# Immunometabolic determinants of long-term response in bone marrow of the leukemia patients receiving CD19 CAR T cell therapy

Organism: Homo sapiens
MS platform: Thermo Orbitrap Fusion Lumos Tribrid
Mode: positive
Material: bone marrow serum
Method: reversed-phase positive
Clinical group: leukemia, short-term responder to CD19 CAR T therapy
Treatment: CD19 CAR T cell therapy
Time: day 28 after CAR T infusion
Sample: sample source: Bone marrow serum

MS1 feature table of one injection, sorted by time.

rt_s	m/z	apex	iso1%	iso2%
312	138.055	1.0e6	8	-
313	573.474	6.5e6	-	-
313	573.073	6.2e6	12	-
313	477.728	5.9e6	112	-
313	573.674	3.9e6	-	-
313	573.874	1.8e6	-	-
313	216.069	1.6e6	9	-
313	409.769	1.3e6	-	-
313	122.096	1.1e6	-	-
313	716.089	9.3e5	-	-
317	469.198	3.3e6	-	-
317	468.947	3.2e6	55	-
317	624.927	1.2e6	81	-
319	140.982	2.2e6	-	-
319	153.998	1.7e6	-	-
319	311.124	1.1e6	17	-
319	149.966	1.1e6	-	-
320	281.148	3.2e6	25	-
321	126.136	1.0e6	8	-
322	142.086	5.8e6	8	-
322	187.108	3.5e6	7	-
322	209.090	2.3e6	12	-
322	170.081	1.9e6	11	-
322	114.091	1.4e6	-	-
323	122.096	6.1e6	10	-
323	158.003	3.1e6	-	-
323	113.964	2.3e6	2	-
323	540.928	2.2e6	51	-
323	541.094	1.8e6	-	-
323	648.911	1.1e6	-	-
323	540.761	1.1e6	102	-
324	535.442	5.7e6	-	-
324	535.241	4.9e6	-	-
324	535.642	4.7e6	-	-
324	535.842	2.9e6	-	-
324	446.369	2.6e6	-	-
324	446.202	2.1e6	106	-
324	125.986	1.6e6	-	-
324	669.050	1.5e6	41	-
324	582.229	1.5e6	74	-
324	446.703	1.0e6	-	-
324	668.799	9.3e5	129	-
324	128.951	1.1e6	-	-
325	254.059	1.2e6	-	-
325	300.472	9.3e5	36	-
325	301.060	1.7e6	-	-
325	290.160	1.5e6	12	-
326	247.129	1.8e6	11	-
327	396.043	2.8e6	14	-
327	232.155	2.3e6	11	-
327	484.215	2.0e6	48	-
327	324.058	1.7e6	-	-
327	227.006	1.4e6	-	-
327	126.136	1.0e6	-	-
327	224.116	1.0e6	-	-
327	281.039	9.1e5	33	-
328	319.115	2.1e6	9	-
328	535.272	9.1e5	21	-
328	309.677	2.1e6	26	-
329	455.705	3.0e6	44	-
329	413.701	3.2e6	41	-
329	116.966	1.1e6	-	-
330	437.699	6.0e6	46	-
331	232.028	3.9e6	8	5
331	125.986	1.5e6	-	-
332	116.966	1.0e6	-	-
333	232.155	5.4e6	12	-
333	138.986	2.2e6	-	-
333	128.951	1.1e6	-	-
333	220.118	2.5e6	-	-
334	181.072	3.1e6	-	-
335	126.136	1.1e6	-	-
336	130.008	1.4e6	-	-
336	407.419	1.1e6	-	-
336	500.738	1.4e6	48	-
337	240.181	4.7e6	11	-
337	173.129	9.1e5	-	-
337	341.097	6.1e6	10	-
337	506.720	5.9e6	49	-
337	481.132	4.2e6	24	8
337	242.068	3.9e6	27	-
337	364.173	2.8e6	12	-
337	396.043	1.2e6	-	-
338	302.196	2.4e6	16	-
338	146.118	1.1e6	-	-
339	453.162	1.5e6	21	-
339	125.986	1.5e6	-	-
339	128.951	1.1e6	-	-
339	280.129	9.7e5	-	-
339	603.622	8.8e5	86	-
340	367.877	1.8e6	57	-
341	414.054	2.4e6	18	9
341	370.064	1.2e6	17	-
341	535.073	1.1e6	18	13
341	113.964	2.1e6	-	-
341	141.959	1.0e6	-	-
341	975.733	9.1e5	-	-
342	464.213	1.0e6	70	-
343	243.183	2.9e6	32	-
343	953.719	2.1e6	-	-
343	456.727	2.0e6	-	-
343	456.476	2.0e6	50	-
343	485.359	1.2e6	-	-
343	365.382	1.1e6	-	-
344	953.289	3.6e6	-	-
344	953.433	3.3e6	-	-
344	953.576	2.8e6	-	-
344	953.146	2.7e6	-	-
344	834.254	2.2e6	-	-
344	834.380	2.0e6	-	-
344	834.129	1.9e6	52	-
344	953.002	1.6e6	32	-
344	834.505	1.5e6	-	-
344	953.862	1.2e6	-	-
344	157.084	9.2e5	-	-
344	428.069	9.8e5	13	-
345	457.572	4.6e6	78	-
345	132.081	1.9e6	-	-
345	273.065	1.6e6	-	-
345	994.874	9.8e5	-	-
345	994.732	9.2e5	-	-
345	995.161	8.8e5	-	-
345	944.358	1.8e6	44	-
345	265.578	1.2e6	-	-
346	130.065	5.5e6	8	-
346	143.073	4.8e6	-	-
346	117.057	3.8e6	-	-
346	409.187	3.4e6	23	-
346	142.065	3.1e6	-	-
346	160.076	2.6e6	10	-
346	115.054	2.2e6	-	-
346	227.079	1.4e6	-	-
346	206.094	1.3e6	-	-
346	469.996	1.3e6	58	-
346	470.247	1.3e6	-	-
346	471.114	9.6e5	-	-
347	367.150	1.4e6	14	-
347	265.668	1.3e6	37	-
347	286.520	2.6e6	57	-
347	429.276	2.0e6	-	-
347	138.986	1.8e6	9	-
347	280.516	1.7e6	-	-
347	125.986	1.3e6	-	-
347	346.222	1.1e6	-	-
348	113.964	2.1e6	-	-
348	128.951	1.1e6	-	-
348	410.059	6.5e6	17	7
348	916.245	3.6e6	55	-
348	916.580	2.6e6	-	-
348	126.091	2.6e6	6	-
348	366.069	2.5e6	14	8
348	916.079	2.3e6	130	-
348	915.912	1.0e6	-	-
348	916.914	9.9e5	-	-
349	130.008	1.2e6	-	-
349	271.578	1.1e6	23	-
349	402.054	1.2e6	16	-
349	608.735	8.7e5	-	-
350	128.951	1.1e6	-	-
351	315.531	4.1e6	55	-
351	742.289	2.2e6	40	-
351	472.792	2.1e6	51	-
351	964.761	9.1e5	112	-
351	890.061	1.3e6	99	-
351	130.008	1.3e6	-	-
351	140.982	1.3e6	-	-
352	385.123	4.8e6	12	-
352	576.106	4.0e6	26	9
352	563.804	3.1e6	-	-
352	563.554	2.9e6	66	-
352	408.199	2.4e6	19	-
352	113.964	2.3e6	-	-
352	564.306	1.0e6	-	-
352	451.245	1.0e6	-	-
352	451.045	9.9e5	-	-
352	560.743	1.9e6	58	-
352	126.136	9.8e5	-	-
353	190.993	5.4e6	-	-
353	128.951	1.1e6	-	-
354	188.092	1.8e6	-	-
354	486.187	1.4e6	29	-
355	325.179	3.5e6	51	-
355	487.264	1.6e6	56	-
355	536.283	6.2e6	66	-
355	162.998	4.4e6	-	-
355	261.131	4.0e6	10	-
355	284.207	3.8e6	13	-
355	532.233	2.1e6	49	-
355	256.176	1.0e6	-	-
356	208.116	9.3e5	-	-
356	366.218	3.2e6	46	-
356	387.201	1.0e6	41	-
357	607.805	2.8e6	61	-
357	577.515	2.4e6	-	-
357	143.062	2.3e6	11	-
357	577.715	2.0e6	-	-
357	577.314	1.4e6	-	-
357	577.916	1.0e6	-	-
357	632.110	1.0e6	-	-
358	631.710	2.0e6	-	-
358	433.951	1.9e6	33	-
358	434.202	1.2e6	-	-
358	631.910	1.2e6	-	-
358	631.509	1.1e6	-	-
358	578.266	1.1e6	90	-
359	448.449	3.3e6	-	-
359	287.162	3.2e6	31	-
359	134.552	2.0e6	-	-
359	190.087	1.8e6	-	-
359	363.201	1.6e6	-	-
359	573.315	1.5e6	36	-
359	146.060	1.2e6	-	-
359	142.539	1.2e6	-	-
359	316.036	1.2e6	-	-
359	277.051	9.5e5	-	-
359	198.073	9.3e5	-	-
359	251.051	8.8e5	-	-
359	755.409	1.9e6	47	-
359	178.289	1.6e6	-	-
360	472.475	7.1e6	52	-
360	629.631	6.5e6	94	-
360	414.054	3.1e6	14	8
360	548.020	1.7e6	-	-
360	547.769	1.6e6	68	-
360	438.417	1.5e6	-	-
360	418.241	1.5e6	79	-
360	370.064	1.1e6	16	-
360	472.726	6.9e6	-	-
360	739.871	2.1e6	81	-
360	524.199	1.6e6	-	-
360	473.227	1.6e6	-	-
360	385.214	1.3e6	31	-
360	574.085	1.2e6	-	-
360	328.674	1.0e6	33	-
361	710.078	6.7e6	-	-
361	709.935	6.2e6	-	-
361	828.089	6.1e6	7	-
361	827.922	5.0e6	126	-
361	709.791	5.0e6	-	-
361	710.221	4.3e6	-	-
361	828.422	3.9e6	-	-
361	710.364	2.6e6	-	-
361	827.755	2.4e6	72	-
361	709.648	2.3e6	-	-
361	467.177	2.2e6	24	-
361	710.507	2.1e6	-	-
361	621.444	1.9e6	-	-
361	621.319	1.7e6	-	-
361	993.705	1.5e6	-	-
361	993.504	1.4e6	-	-
361	621.569	1.4e6	-	-
361	621.193	1.2e6	-	-
361	993.304	1.1e6	-	-
361	993.905	9.7e5	-	-
361	428.069	9.3e5	-	-
362	261.145	4.2e6	10	-
362	524.779	2.7e6	33	-
362	524.529	2.4e6	72	-
362	407.168	2.3e6	15	21
362	429.150	1.2e6	-	-
362	699.036	1.1e6	120	-
362	126.136	1.1e6	-	-
363	453.246	2.5e6	48	-
363	114.091	1.2e6	-	-
363	379.203	3.2e6	46	-
364	358.064	1.1e6	14	-
364	765.887	1.2e6	-	-
364	765.720	8.8e5	114	-
366	703.039	4.4e6	112	-
366	528.283	2.5e6	-	-
366	726.257	1.2e6	28	-
366	128.951	1.1e6	-	-
366	487.235	1.1e6	57	-
366	200.074	1.1e6	-	-
367	283.175	3.8e6	15	-
367	300.202	3.1e6	14	-
367	296.070	2.5e6	13	-
367	305.157	1.9e6	-	-
367	472.102	1.9e6	-	-
367	328.233	1.5e6	14	-
368	762.887	3.9e6	59	-
368	915.664	3.2e6	-	-
368	654.191	3.0e6	-	-
368	654.334	2.9e6	-	-
368	915.864	2.6e6	-	-
368	654.477	2.5e6	-	-
368	207.149	2.3e6	13	-
368	654.621	2.1e6	-	-
368	915.463	2.0e6	20	-
368	709.028	1.9e6	93	-
368	916.065	1.6e6	-	-
368	654.764	1.2e6	-	-
368	316.212	3.6e6	-	-
368	709.196	2.0e6	-	-
368	608.026	8.8e5	-	-
369	521.282	7.0e6	-	-
369	360.742	3.1e6	36	-
369	247.144	2.6e6	15	-
369	188.071	1.5e6	-	-
369	633.346	1.4e6	101	-
369	531.509	1.2e6	89	-
369	531.760	1.1e6	51	-
370	295.129	1.8e6	-	-
370	491.229	1.8e6	-	-
370	490.978	1.6e6	49	-
370	270.054	1.6e6	-	-
370	300.101	1.1e6	-	-
370	656.338	1.0e6	112	-
371	515.996	3.3e6	-	-
371	515.745	3.2e6	60	-
371	739.870	2.9e6	-	-
371	661.820	2.3e6	66	-
371	739.703	1.8e6	120	-
371	246.170	1.6e6	-	-
371	125.986	1.4e6	-	-
371	887.442	1.4e6	-	-
371	887.643	1.3e6	-	-
371	740.204	1.3e6	-	-
371	687.324	1.1e6	100	-
371	318.191	1.1e6	-	-
371	122.027	1.1e6	-	-
371	887.842	9.0e5	-	-
371	786.040	6.8e6	124	-
371	616.294	1.6e6	108	-
371	143.040	1.1e6	-	-
371	333.145	1.0e6	-	-
372	428.069	4.3e6	18	8
372	607.992	3.7e6	120	-
372	384.079	2.1e6	19	9
372	300.199	1.7e6	-	-
372	549.089	1.6e6	23	16
372	275.048	1.2e6	23	-
372	689.361	2.9e6	38	-
372	126.136	1.0e6	-	-
374	884.845	7.0e6	-	-
374	884.043	3.7e6	-	-
374	885.045	3.5e6	-	-
374	1105.301	2.2e6	69	-
374	1105.051	2.2e6	101	-
374	592.615	1.9e6	75	-
374	632.034	9.1e5	-	-
374	1104.800	9.1e5	-	-
375	572.712	2.7e6	-	-
375	572.912	2.2e6	-	-
375	572.511	2.0e6	-	-
375	573.113	1.8e6	-	-
375	715.638	1.4e6	60	-
375	573.313	1.2e6	-	-
375	178.289	9.6e5	-	-
375	1000.453	9.4e5	116	-
375	715.387	9.0e5	131	-
375	915.456	2.3e6	57	18
375	704.158	1.4e6	-	-
375	704.358	1.1e6	-	-
375	458.232	9.8e5	49	-
376	703.958	1.1e6	-	-
376	344.228	4.3e6	18	-
376	327.201	2.2e6	-	-
376	349.183	1.1e6	-	-
377	446.080	3.6e6	19	9
377	338.150	1.7e6	-	-
377	976.004	1.4e6	81	-
377	153.127	8.9e5	-	-
378	539.270	3.3e6	60	-
378	486.453	3.2e6	-	-
378	607.814	3.1e6	-	-
378	486.252	2.1e6	-	-
378	486.653	2.0e6	-	-
378	608.065	2.0e6	-	-
378	607.563	1.6e6	19	-
378	486.854	1.4e6	-	-
378	573.273	1.3e6	-	-
378	365.229	3.0e6	30	-
379	113.964	2.2e6	-	-
379	408.745	2.0e6	-	-
379	358.207	9.9e5	-	-
379	145.035	8.8e5	-	-
379	736.700	4.4e6	110	-
379	642.949	1.2e6	118	-
379	140.982	8.7e5	-	-
380	263.139	1.0e6	-	-
381	510.759	5.2e6	49	-
381	512.902	1.4e6	114	-
382	248.222	3.0e6	-	-
382	621.237	3.0e6	31	-
382	655.877	1.6e6	73	-
382	372.186	1.4e6	-	-
382	125.060	1.1e6	-	-
382	126.136	9.9e5	-	-
382	846.092	9.0e5	-	-
382	437.587	2.6e6	84	-
383	180.065	1.3e6	-	-
383	178.289	4.2e6	-	-
383	904.429	3.5e6	97	-
383	618.343	3.2e6	63	-
383	1114.507	2.5e6	124	-
383	571.236	1.5e6	-	-
383	128.951	1.2e6	-	-
384	489.223	4.7e6	50	-
384	503.862	3.5e6	50	-
